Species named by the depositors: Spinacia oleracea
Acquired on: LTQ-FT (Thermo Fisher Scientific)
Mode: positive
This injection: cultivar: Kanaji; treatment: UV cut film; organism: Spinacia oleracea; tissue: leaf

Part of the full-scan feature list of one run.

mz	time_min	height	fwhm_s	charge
394.865	11.84	1.6e4	5	-
394.092	11.84	1.6e4	6	-
502.556	11.84	1.5e4	12	-
425.239	11.84	1.4e4	5	-
308.085	11.84	1.3e4	8	-
306.580	11.84	1.0e4	6	-
394.861	11.84	8.5e3	8	-
368.540	11.84	7.5e3	6	-
614.219	11.84	7.4e3	6	-
425.234	11.84	7.4e3	10	-
345.510	11.84	6.7e3	5	-
691.021	11.87	1.5e4	25	-
789.739	11.87	1.2e4	31	-
425.248	11.87	9.5e3	21	-
502.563	11.87	8.9e3	14	-
1382.002	11.87	8.8e3	29	-
460.685	11.87	7.9e3	31	-
394.881	11.90	9.8e3	18	-
502.575	11.90	8.1e3	20	-
425.254	11.90	7.2e3	10	-
307.586	11.95	1.2e4	12	-
245.077	12.08	9.7e3	19	-
551.353	12.08	8.7e3	28	-
394.864	12.08	8.1e3	25	-
376.162	12.11	1.5e4	8	-
1105.585	12.21	8.1e3	20	-
460.673	12.21	7.4e3	22	-
245.077	12.25	2.2e4	6	-
691.001	12.25	1.4e4	14	-
614.227	12.25	1.3e4	20	-
552.806	12.25	1.1e4	14	-
348.071	12.25	1.0e4	10	-
921.326	12.25	8.6e3	10	-
434.214	12.25	8.1e3	14	-
286.104	12.25	7.7e3	8	-
425.236	12.25	7.6e3	16	-
614.207	12.28	1.2e4	14	-
789.707	12.28	9.5e3	16	-
502.544	12.28	7.0e3	14	-
321.166	12.31	1.6e4	8	-
173.129	12.31	9.7e3	12	-
173.128	12.35	1.6e4	10	-
1232.793	12.35	1.5e4	12	1
614.234	12.35	1.4e4	13	-
398.202	12.35	1.3e4	8	-
460.687	12.35	1.2e4	15	-
132.102	12.35	1.2e4	8	-
921.348	12.35	1.1e4	19	-
394.868	12.35	1.0e4	12	-
380.301	12.35	9.8e3	14	-
425.243	12.35	8.3e3	8	-
338.254	12.35	7.8e3	12	-
502.553	12.35	7.4e3	16	-
368.549	12.35	7.1e3	8	-
368.543	12.35	6.8e3	10	-
460.679	12.35	6.6e3	12	-
552.813	12.38	1.1e4	15	-
469.354	12.41	8.6e3	23	1
612.209	12.41	8.0e3	27	-
610.212	12.41	7.6e3	15	-
377.042	12.47	1.5e4	345	1
182.081	12.47	1.2e4	9	-
404.924	12.50	1.0e4	25	-
405.175	12.50	6.9e3	22	-
376.162	12.53	2.4e4	9	1
540.613	12.53	2.1e4	18	3
332.642	12.56	1.0e4	11	-
223.108	12.62	1.9e4	7	-
696.235	12.62	1.8e4	7	-
223.107	12.62	1.2e4	9	-
404.924	12.65	1.2e4	7	-
405.174	12.65	9.0e3	7	-
447.389	12.65	8.1e3	21	-
552.820	12.68	1.7e4	34	-
921.358	12.68	1.1e4	12	-
469.354	12.68	9.4e3	19	-
394.873	12.71	1.3e4	24	-
425.256	12.71	6.7e3	26	-
691.040	12.74	2.1e4	14	-
614.260	12.74	2.0e4	10	-
1232.793	12.74	1.6e4	12	1
789.753	12.74	1.6e4	13	-
646.256	12.74	1.5e4	7	-
921.376	12.74	1.1e4	13	-
502.580	12.74	1.1e4	15	-
394.886	12.74	1.1e4	5	-
425.261	12.74	9.6e3	7	-
132.102	12.77	1.8e4	10	-
380.301	12.77	1.5e4	10	-
1105.613	12.77	1.3e4	28	-
495.161	12.77	1.2e4	7	-
425.251	12.77	1.2e4	17	-
818.294	12.77	1.2e4	14	-
460.689	12.77	9.8e3	15	-
789.732	12.79	2.3e4	17	-
552.814	12.79	2.2e4	10	-
1381.989	12.79	1.9e4	17	-
921.344	12.79	1.6e4	10	-
425.247	12.79	1.6e4	14	-
502.563	12.79	1.6e4	22	-
